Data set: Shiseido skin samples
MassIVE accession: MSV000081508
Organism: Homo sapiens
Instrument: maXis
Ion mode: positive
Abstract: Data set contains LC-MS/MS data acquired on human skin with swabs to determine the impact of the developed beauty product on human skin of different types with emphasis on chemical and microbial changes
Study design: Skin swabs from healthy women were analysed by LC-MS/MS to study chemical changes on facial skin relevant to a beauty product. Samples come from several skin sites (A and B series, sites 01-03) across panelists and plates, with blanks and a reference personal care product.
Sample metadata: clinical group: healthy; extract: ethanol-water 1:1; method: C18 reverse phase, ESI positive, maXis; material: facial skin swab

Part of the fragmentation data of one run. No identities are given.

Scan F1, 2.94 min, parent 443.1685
- (181.050 19)
- (240.109 21)
- (260.983 14)
- (271.930 19)
- (328.858 25)
- (356.018 15)
- (361.920 22)
- (362.868 19)
- (364.103 14)
- (368.835 20)
- (371.817 22)
- (378.911 19)
- (411.853 15)
- (418.043 18)
- (422.195 14)
- (422.710 17)
- (435.326 15)
- (443.170 100)

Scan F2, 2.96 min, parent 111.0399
- (79.018 22)
- (82.022 23)
- (88.020 100)
- (91.031 42)
- (97.027 23)
- (108.960 6)

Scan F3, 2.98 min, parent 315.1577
- (99.001 31)
- (112.121 29)
- (149.066 25)
- (207.051 21)
- (218.099 26)
- (249.902 22)
- (254.889 27)
- (260.889 18)
- (267.913 26)
- (269.919 42)
- (279.956 20)
- (285.941 18)
- (293.146 46)
- (295.920 26)
- (299.904 20)
- (304.104 27)
- (312.929 42)
- (315.161 100)

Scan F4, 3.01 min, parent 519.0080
- (229.924 26)
- (233.993 21)
- (257.091 20)
- (263.913 26)
- (315.744 26)
- (328.122 18)
- (404.107 25)
- (411.451 24)
- (419.087 24)
- (433.941 33)
- (434.909 19)
- (443.990 21)
- (447.307 20)
- (474.550 27)
- (489.438 19)
- (498.501 52)
- (503.972 19)
- (507.496 100)

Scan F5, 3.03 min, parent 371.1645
- (189.042 8)
- (207.055 11)
- (215.057 5)
- (233.069 18)
- (251.079 21)
- (259.091 6)
- (277.096 22)
- (321.117 10)
- (322.126 5)
- (326.145 6)
- (337.670 7)
- (348.160 100)
- (348.662 26)
- (349.160 9)
- (349.669 6)
- (354.887 5)
- (365.155 5)
- (371.160 6)

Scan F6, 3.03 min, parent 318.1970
- (89.059 100)
- (107.073 17)
- (133.087 73)
- (134.089 16)
- (146.095 41)
- (177.111 53)
- (221.139 22)
- (231.077 18)
- (240.081 52)
- (249.094 19)
- (267.088 42)
- (270.925 17)
- (283.179 19)
- (288.090 32)
- (297.100 86)
- (299.134 14)
- (306.109 19)
- (315.109 20)

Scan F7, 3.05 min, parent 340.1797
- (160.996 12)
- (181.119 10)
- (238.888 15)
- (240.085 11)
- (242.928 10)
- (247.039 13)
- (274.890 12)
- (275.888 9)
- (284.885 10)
- (292.902 9)
- (307.896 9)
- (311.875 19)
- (313.009 13)
- (320.900 19)
- (329.384 14)
- (329.902 10)
- (330.382 14)
- (340.178 100)

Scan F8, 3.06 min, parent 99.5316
- (79.017 19)
- (79.037 4)
- (88.023 100)
- (97.003 6)
- (97.029 22)
- (98.024 5)

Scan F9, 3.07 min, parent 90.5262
- (79.015 49)
- (87.954 15)
- (88.026 100)

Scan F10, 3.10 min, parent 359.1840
- (89.058 4)
- (133.085 8)
- (166.091 3)
- (183.075 4)
- (207.056 5)
- (233.068 11)
- (240.115 7)
- (251.083 3)
- (253.916 3)
- (293.142 3)
- (310.089 8)
- (315.151 3)
- (321.120 6)
- (337.170 15)
- (337.669 4)
- (338.175 6)
- (351.198 7)
- (359.182 100)

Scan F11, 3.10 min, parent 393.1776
- (167.071 13)
- (169.122 7)
- (189.047 18)
- (194.093 8)
- (207.053 33)
- (233.062 8)
- (234.904 7)
- (238.152 7)
- (251.077 30)
- (277.094 22)
- (284.135 9)
- (348.673 10)
- (354.886 7)
- (361.203 7)
- (370.176 100)
- (370.675 30)
- (372.177 7)
- (390.920 10)

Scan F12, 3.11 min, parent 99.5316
- (79.021 14)
- (87.007 24)
- (88.023 100)
- (91.029 12)
- (96.007 18)
- (97.028 97)

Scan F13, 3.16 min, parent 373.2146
- (89.058 100)
- (90.063 17)
- (122.067 13)
- (133.088 87)
- (134.089 15)
- (144.077 29)
- (166.088 39)
- (177.112 63)
- (188.105 19)
- (210.117 19)
- (221.145 15)
- (254.144 19)
- (265.163 14)
- (283.178 45)
- (292.835 11)
- (347.167 13)
- (354.886 13)
- (373.214 14)

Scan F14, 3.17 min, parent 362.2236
- (89.059 49)
- (133.088 100)
- (177.110 23)
- (195.128 10)
- (221.136 18)
- (239.155 13)
- (241.095 9)
- (255.984 15)
- (267.855 10)
- (276.154 13)
- (283.340 12)
- (288.903 9)
- (318.900 16)
- (319.192 9)
- (330.892 11)
- (333.818 10)
- (333.870 12)
- (337.963 11)

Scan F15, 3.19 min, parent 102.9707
- (79.020 23)
- (84.959 100)
- (88.023 37)
- (97.027 19)
- (100.032 8)
- (102.968 6)

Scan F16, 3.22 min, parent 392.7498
- (87.047 12)
- (89.059 93)
- (107.072 12)
- (133.085 100)
- (134.092 8)
- (155.102 9)
- (166.091 13)
- (177.113 52)
- (188.104 19)
- (195.128 10)
- (199.129 9)
- (221.134 11)
- (232.129 15)
- (283.177 41)
- (327.195 8)
- (350.878 8)
- (370.892 10)
- (372.887 14)

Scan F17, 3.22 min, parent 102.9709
- (84.960 100)
- (88.024 29)
- (102.971 53)

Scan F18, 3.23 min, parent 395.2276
- (89.060 100)
- (89.105 20)
- (133.084 85)
- (177.113 47)
- (210.119 20)
- (219.049 20)
- (244.885 23)
- (254.137 21)
- (287.143 23)
- (310.914 50)
- (319.178 32)
- (329.885 24)
- (332.183 24)
- (346.896 27)
- (355.860 23)
- (375.216 20)
- (387.099 22)
- (395.231 20)

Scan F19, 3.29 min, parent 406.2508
- (89.059 54)
- (117.091 16)
- (133.086 100)
- (177.114 42)
- (178.129 16)
- (221.140 19)
- (232.934 16)
- (237.154 14)
- (239.157 14)
- (241.937 14)
- (289.854 15)
- (314.845 17)
- (337.394 15)
- (341.874 14)
- (348.852 14)
- (352.860 17)
- (368.880 39)
- (388.903 30)

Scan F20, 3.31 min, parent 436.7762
- (89.060 78)
- (131.070 7)
- (133.086 100)
- (134.089 9)
- (144.079 17)
- (166.090 32)
- (175.096 8)
- (177.113 56)
- (188.104 22)
- (210.117 26)
- (221.138 17)
- (232.131 17)
- (239.151 7)
- (243.151 7)
- (254.143 10)
- (283.175 10)
- (327.203 8)
- (428.262 9)

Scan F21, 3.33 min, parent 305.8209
- (151.074 33)
- (175.144 36)
- (183.950 37)
- (188.960 34)
- (189.091 79)
- (196.129 33)
- (233.134 42)
- (235.137 30)
- (247.932 70)
- (247.974 48)
- (259.160 38)
- (262.192 86)
- (267.982 100)
- (277.179 34)
- (278.166 52)
- (284.215 36)
- (287.012 78)
- (296.964 60)

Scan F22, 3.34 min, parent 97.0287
- (97.032 100)

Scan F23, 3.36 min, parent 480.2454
- (111.078 44)
- (133.121 93)
- (209.154 44)
- (240.178 47)
- (262.988 50)
- (290.170 47)
- (314.708 53)
- (362.238 56)
- (368.970 50)
- (370.893 52)
- (387.943 43)
- (395.223 58)
- (415.964 47)
- (428.970 100)
- (446.980 50)
- (456.421 44)
- (465.003 76)
- (477.855 95)

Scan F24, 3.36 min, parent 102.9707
- (84.983 100)
- (91.051 24)

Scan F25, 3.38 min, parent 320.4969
- (149.034 18)
- (164.928 22)
- (189.039 23)
- (196.088 28)
- (207.052 20)
- (218.093 65)
- (220.092 21)
- (223.930 22)
- (231.054 18)
- (232.936 78)
- (233.069 100)
- (251.084 38)
- (262.131 19)
- (263.115 26)
- (263.919 21)
- (277.092 64)
- (284.879 21)
- (300.922 39)

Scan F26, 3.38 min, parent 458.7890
- (89.059 100)
- (131.071 22)
- (133.086 75)
- (177.113 44)
- (210.112 39)
- (221.138 51)
- (233.892 14)
- (283.175 50)
- (327.203 21)
- (332.855 14)
- (343.097 16)
- (367.818 17)
- (386.320 18)
- (400.360 14)
- (405.852 15)
- (427.333 16)
- (441.145 16)
- (446.862 19)

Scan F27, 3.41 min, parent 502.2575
- (89.061 9)
- (133.087 8)
- (147.036 5)
- (182.060 5)
- (204.072 5)
- (204.132 6)
- (257.098 5)
- (321.134 5)
- (387.050 5)
- (426.151 5)
- (435.817 6)
- (470.799 4)
- (472.432 5)
- (484.806 6)
- (499.257 6)
- (499.745 10)
- (500.256 6)
- (502.256 100)

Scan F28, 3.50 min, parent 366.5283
- (89.060 77)
- (102.069 11)
- (133.087 97)
- (144.077 10)
- (146.094 16)
- (155.099 23)
- (164.107 15)
- (177.112 72)
- (178.117 10)
- (189.044 28)
- (218.102 16)
- (221.137 18)
- (233.073 23)
- (251.078 17)
- (265.160 12)
- (277.095 13)
- (283.170 23)
- (364.854 100)

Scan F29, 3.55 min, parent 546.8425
- (89.062 25)
- (90.066 8)
- (133.086 100)
- (135.102 9)
- (166.091 9)
- (177.112 44)
- (199.082 8)
- (210.118 28)
- (219.122 17)
- (221.131 11)
- (232.128 9)
- (327.206 15)
- (349.182 17)
- (389.100 10)
- (392.173 9)
- (488.149 10)
- (524.280 10)
- (527.515 9)

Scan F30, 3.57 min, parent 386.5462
- (89.060 100)
- (102.065 18)
- (107.071 14)
- (133.086 65)
- (137.063 24)
- (146.072 13)
- (152.059 15)
- (177.112 94)
- (190.098 13)
- (218.103 15)
- (221.137 37)
- (262.120 16)
- (283.177 24)
- (306.144 16)
- (308.917 17)
- (350.875 13)
- (368.886 16)
- (370.892 13)

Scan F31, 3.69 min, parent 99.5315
- (81.530 42)
- (88.023 100)
- (88.075 17)
- (90.525 31)
- (99.529 7)

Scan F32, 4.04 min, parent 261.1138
- (194.904 3)
- (212.917 2)
- (216.903 2)
- (221.234 1)
- (227.060 4)
- (244.027 2)
- (245.073 3)
- (250.935 4)
- (251.973 3)
- (261.112 100)

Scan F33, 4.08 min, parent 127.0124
- (80.990 43)
- (89.963 100)
- (102.969 94)
- (118.005 23)
- (120.977 40)
- (124.039 41)

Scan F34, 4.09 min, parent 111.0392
- (79.020 100)
- (87.003 97)
- (92.986 51)
- (101.031 80)

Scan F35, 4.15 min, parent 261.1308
- (157.081 6)
- (203.091 5)
- (207.060 7)
- (223.926 5)
- (237.004 4)
- (239.940 7)
- (240.106 7)
- (242.253 6)
- (242.946 4)
- (261.130 100)

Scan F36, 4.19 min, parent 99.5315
- (79.019 31)
- (83.088 9)
- (88.024 100)
- (88.061 6)
- (97.029 32)

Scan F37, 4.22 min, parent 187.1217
- (106.907 6)
- (152.959 20)
- (170.966 13)
- (172.970 18)
- (184.961 10)
- (187.124 100)

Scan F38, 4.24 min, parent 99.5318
- (79.018 49)
- (88.024 100)
- (97.008 19)
- (97.030 37)

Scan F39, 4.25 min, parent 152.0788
- (126.985 9)
- (140.572 100)

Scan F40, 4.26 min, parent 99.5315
- (79.018 83)
- (80.989 13)
- (84.076 8)
- (87.005 29)
- (88.022 100)
- (91.027 27)
- (96.005 10)
- (97.007 2)
- (97.028 64)
- (97.053 11)

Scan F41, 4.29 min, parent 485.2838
- (133.085 59)
- (151.115 31)
- (233.076 51)
- (251.091 27)
- (283.172 29)
- (285.894 33)
- (287.852 33)
- (292.910 35)
- (302.910 30)
- (372.896 31)
- (396.849 27)
- (406.166 39)
- (425.231 26)
- (426.077 46)
- (434.870 27)
- (446.867 38)
- (464.880 73)
- (485.279 100)

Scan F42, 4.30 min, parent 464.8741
- (203.063 22)
- (240.110 28)
- (266.848 23)
- (272.206 24)
- (290.891 22)
- (314.856 48)
- (364.101 22)
- (368.884 24)
- (392.839 24)
- (410.836 28)
- (417.058 25)
- (428.857 46)
- (444.238 25)
- (446.863 100)
- (457.858 26)
- (462.897 24)
- (463.266 35)
- (464.874 98)

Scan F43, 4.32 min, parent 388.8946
- (127.078 44)
- (256.882 29)
- (265.882 30)
- (267.847 29)
- (276.897 39)
- (309.902 30)
- (309.970 31)
- (316.849 45)
- (318.844 30)
- (332.867 40)
- (336.878 44)
- (350.875 43)
- (352.883 30)
- (366.901 33)
- (368.865 38)
- (370.884 100)
- (386.892 31)
- (388.894 87)

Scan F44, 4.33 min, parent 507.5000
- (134.091 12)
- (177.117 12)
- (209.078 10)
- (294.900 11)
- (304.862 13)
- (304.992 10)
- (339.993 11)
- (344.995 11)
- (389.772 14)
- (392.341 10)
- (444.191 11)
- (454.938 22)
- (486.259 15)
- (489.008 12)
- (490.869 11)
- (498.487 73)
- (505.338 11)
- (507.500 100)

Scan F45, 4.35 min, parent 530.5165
- (117.086 23)
- (131.076 22)
- (133.084 43)
- (147.100 17)
- (197.059 17)
- (206.132 19)
- (314.840 18)
- (319.942 16)
- (354.210 17)
- (443.257 17)
- (451.491 23)
- (453.949 22)
- (470.200 21)
- (478.144 18)
- (507.500 100)
- (510.019 19)
- (523.665 17)
- (528.203 20)

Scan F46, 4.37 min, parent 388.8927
- (81.031 18)
- (117.095 20)
- (266.848 20)
- (273.101 15)
- (273.903 17)
- (307.830 18)
- (316.849 22)
- (332.871 20)
- (334.853 27)
- (350.872 20)
- (351.864 16)
- (352.867 35)
- (359.270 16)
- (369.881 18)
- (370.879 69)
- (371.184 17)
- (386.897 19)
- (388.896 100)

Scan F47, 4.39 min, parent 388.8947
- (185.913 21)
- (248.949 19)
- (272.884 17)
- (289.830 20)
- (291.862 22)
- (316.852 28)
- (317.853 22)
- (319.340 28)
- (332.862 25)
- (336.221 26)
- (336.881 22)
- (343.835 19)
- (350.875 21)
- (351.891 24)
- (352.880 30)
- (365.451 17)
- (370.879 72)
- (388.892 100)

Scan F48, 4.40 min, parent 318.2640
- (134.082 10)
- (134.100 6)
- (196.916 6)
- (205.923 7)
- (224.934 9)
- (225.851 8)
- (226.887 6)
- (232.932 6)
- (234.930 9)
- (242.062 8)
- (242.885 6)
- (263.887 9)
- (270.883 7)
- (282.957 6)
- (298.888 7)
- (300.245 7)
- (306.133 6)
- (318.262 100)

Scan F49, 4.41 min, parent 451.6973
- (186.992 11)
- (205.007 9)
- (214.985 10)
- (217.160 5)
- (232.996 14)
- (251.006 5)
- (275.009 6)
- (293.020 8)
- (349.012 8)
- (367.020 7)
- (391.019 6)
- (407.328 5)
- (431.181 9)
- (431.689 13)
- (440.189 100)
- (440.688 38)
- (441.193 21)
- (448.759 8)

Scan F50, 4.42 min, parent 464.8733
- (103.077 39)
- (147.098 45)
- (180.102 30)
- (223.117 32)
- (314.854 43)
- (315.860 40)
- (330.408 33)
- (332.865 100)
- (350.875 32)
- (374.816 93)
- (410.847 66)
- (418.260 30)
- (429.858 36)
- (430.849 35)
- (431.942 30)
- (442.803 32)
- (446.864 83)
- (463.267 69)

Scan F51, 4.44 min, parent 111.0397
- (77.900 39)
- (83.055 100)
- (88.024 96)
- (97.027 76)

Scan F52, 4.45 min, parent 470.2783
- (103.076 11)
- (131.071 5)
- (133.084 5)
- (147.101 12)
- (212.918 6)
- (309.925 5)
- (329.188 8)
- (366.782 5)
- (380.812 7)
- (409.787 6)
- (422.856 5)
- (437.335 6)
- (461.318 5)
- (462.279 5)
- (467.266 6)
- (467.777 24)
- (468.277 9)
- (470.277 100)

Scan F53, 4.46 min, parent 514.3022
- (103.076 5)
- (117.089 3)
- (210.141 3)
- (251.075 5)
- (287.151 3)
- (290.892 3)
- (319.179 4)
- (333.184 3)
- (423.428 3)
- (472.845 3)
- (473.336 3)
- (476.141 3)
- (494.830 3)
- (511.291 7)
- (511.802 13)
- (512.294 3)
- (512.790 3)
- (514.304 100)

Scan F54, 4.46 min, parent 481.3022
- (89.060 43)
- (103.077 100)
- (117.092 37)
- (133.085 38)
- (165.099 44)
- (177.107 30)
- (195.109 25)
- (274.896 23)
- (276.909 23)
- (296.844 30)
- (345.018 25)
- (410.839 34)
- (424.103 28)
- (428.845 38)
- (446.869 23)
- (448.252 35)
- (450.158 34)
- (464.870 34)

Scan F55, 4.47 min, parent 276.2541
- (88.074 2)
- (92.085 3)
- (204.874 3)
- (212.917 3)
- (217.164 2)
- (228.234 2)
- (230.942 3)
- (234.949 2)
- (235.283 3)
- (241.077 4)
- (246.916 3)
- (248.944 3)
- (251.077 2)
- (266.952 7)
- (267.217 2)
- (269.922 3)
- (270.963 2)
- (276.254 100)

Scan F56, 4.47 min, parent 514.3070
- (89.057 3)
- (103.075 12)
- (117.090 3)
- (129.098 3)
- (147.100 8)
- (161.115 3)
- (162.108 3)
- (177.110 7)
- (233.083 3)
- (347.834 3)
- (366.794 3)
- (378.282 3)
- (399.256 3)
- (415.412 2)
- (503.301 3)
- (511.298 7)
- (511.792 9)
- (514.303 100)

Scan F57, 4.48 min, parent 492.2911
- (103.073 10)
- (131.109 15)
- (133.089 10)
- (140.092 8)
- (250.932 8)
- (304.698 9)
- (315.333 8)
- (318.882 8)
- (349.214 7)
- (379.799 7)
- (406.680 8)
- (410.831 8)
- (435.505 7)
- (438.793 7)
- (489.292 14)
- (489.792 16)
- (490.272 7)
- (492.290 100)

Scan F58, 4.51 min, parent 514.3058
- (89.058 7)
- (133.089 7)
- (147.103 8)
- (153.052 9)
- (160.086 8)
- (246.141 8)
- (254.178 7)
- (319.161 7)
- (326.858 7)
- (358.158 8)
- (370.221 7)
- (379.862 7)
- (384.802 9)
- (422.130 12)
- (456.979 7)
- (486.917 9)
- (511.797 11)
- (514.304 100)

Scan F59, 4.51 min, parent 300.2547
- (184.941 18)
- (187.903 5)
- (198.913 9)
- (211.052 18)
- (221.922 11)
- (228.238 9)
- (233.894 2)
- (254.890 10)
- (260.917 25)
- (268.941 3)
- (270.934 11)
- (280.890 8)
- (283.172 14)
- (290.173 11)
- (300.255 100)

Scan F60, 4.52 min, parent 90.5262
- (79.019 26)
- (88.023 100)
- (90.526 12)

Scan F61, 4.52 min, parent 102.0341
- (79.018 51)
- (84.961 69)
- (87.924 8)
- (88.024 100)
- (91.027 14)
- (97.028 64)

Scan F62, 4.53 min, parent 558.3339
- (87.079 5)
- (133.084 6)
- (183.100 4)
- (195.115 7)
- (204.118 5)
- (233.070 5)
- (243.115 4)
- (267.177 5)
- (357.247 4)
- (425.695 4)
- (431.025 5)
- (431.813 5)
- (461.708 6)
- (555.308 6)
- (555.852 13)
- (556.346 4)
- (556.830 8)
- (558.328 100)

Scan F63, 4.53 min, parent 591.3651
- (89.061 40)
- (103.077 100)
- (131.107 20)
- (133.085 46)
- (147.101 59)
- (177.093 20)
- (177.118 34)
- (180.100 20)
- (191.127 49)
- (221.139 22)
- (228.140 19)
- (301.898 20)
- (426.306 20)
- (476.787 22)
- (488.119 30)
- (535.318 21)
- (589.313 27)
- (591.358 24)

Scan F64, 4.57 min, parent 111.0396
- (79.017 100)
- (88.022 23)
- (97.027 76)
- (99.014 52)
- (105.013 50)

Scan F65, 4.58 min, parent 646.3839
- (103.074 12)
- (117.091 15)
- (133.090 16)
- (191.126 14)
- (239.102 7)
- (289.078 8)
- (291.177 8)
- (352.846 11)
- (360.047 8)
- (417.259 9)
- (505.909 9)
- (517.772 9)
- (518.822 8)
- (519.800 7)
- (534.340 10)
- (594.226 8)
- (643.887 11)
- (646.382 100)

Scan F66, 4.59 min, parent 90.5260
- (79.018 51)
- (79.088 11)
- (88.025 100)

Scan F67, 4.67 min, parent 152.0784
- (92.097 5)
- (97.989 19)
- (129.037 6)
- (129.062 100)
- (138.002 30)
- (138.022 86)
- (140.054 27)
- (143.999 26)
- (146.062 16)
- (147.021 28)

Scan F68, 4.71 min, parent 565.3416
- (89.060 6)
- (103.075 11)
- (117.094 6)
- (136.080 4)
- (177.112 3)
- (290.174 3)
- (352.887 3)
- (379.891 3)
- (395.161 3)
- (441.392 3)
- (445.715 3)
- (463.256 3)
- (471.799 3)
- (485.136 3)
- (562.342 7)
- (562.836 10)
- (563.376 8)
- (565.335 100)

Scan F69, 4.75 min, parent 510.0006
- (103.075 22)
- (133.085 30)
- (163.081 10)
- (177.111 13)
- (229.928 12)
- (251.075 15)
- (299.930 12)
- (333.133 10)
- (357.180 9)
- (442.488 13)
- (451.497 15)
- (465.342 11)
- (485.571 10)
- (498.491 58)
- (507.500 100)
- (507.944 10)
- (507.995 34)
- (508.278 10)

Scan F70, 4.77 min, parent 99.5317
- (79.018 19)
- (87.005 12)
- (88.023 100)
- (91.045 2)
- (96.010 7)
- (97.029 22)

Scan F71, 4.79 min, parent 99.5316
- (79.018 59)
- (79.037 18)
- (80.992 8)
- (88.023 100)
- (91.026 28)
- (97.029 83)
- (98.028 12)

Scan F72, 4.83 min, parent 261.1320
- (128.032 6)
- (145.048 3)
- (187.780 1)
- (202.872 4)
- (206.913 3)
- (229.914 1)
- (239.940 10)
- (242.915 6)
- (248.939 6)
- (251.911 8)
- (255.051 3)
- (261.130 100)

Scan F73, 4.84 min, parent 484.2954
- (103.075 14)
- (117.088 3)
- (118.091 4)
- (147.101 5)
- (203.093 3)
- (247.087 3)
- (262.135 3)
- (265.885 3)
- (310.913 8)
- (312.812 3)
- (368.882 4)
- (413.178 3)
- (428.853 5)
- (429.865 4)
- (446.858 3)
- (481.285 5)
- (481.785 11)
- (484.294 100)

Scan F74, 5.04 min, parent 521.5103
- (103.075 43)
- (133.088 31)
- (147.101 13)
- (177.112 22)
- (189.042 16)
- (197.093 13)
- (238.875 18)
- (286.161 14)
- (321.920 15)
- (346.196 15)
- (433.951 16)
- (442.496 16)
- (498.495 34)
- (498.995 19)
- (505.329 20)
- (507.501 100)
- (507.993 20)
- (516.511 22)
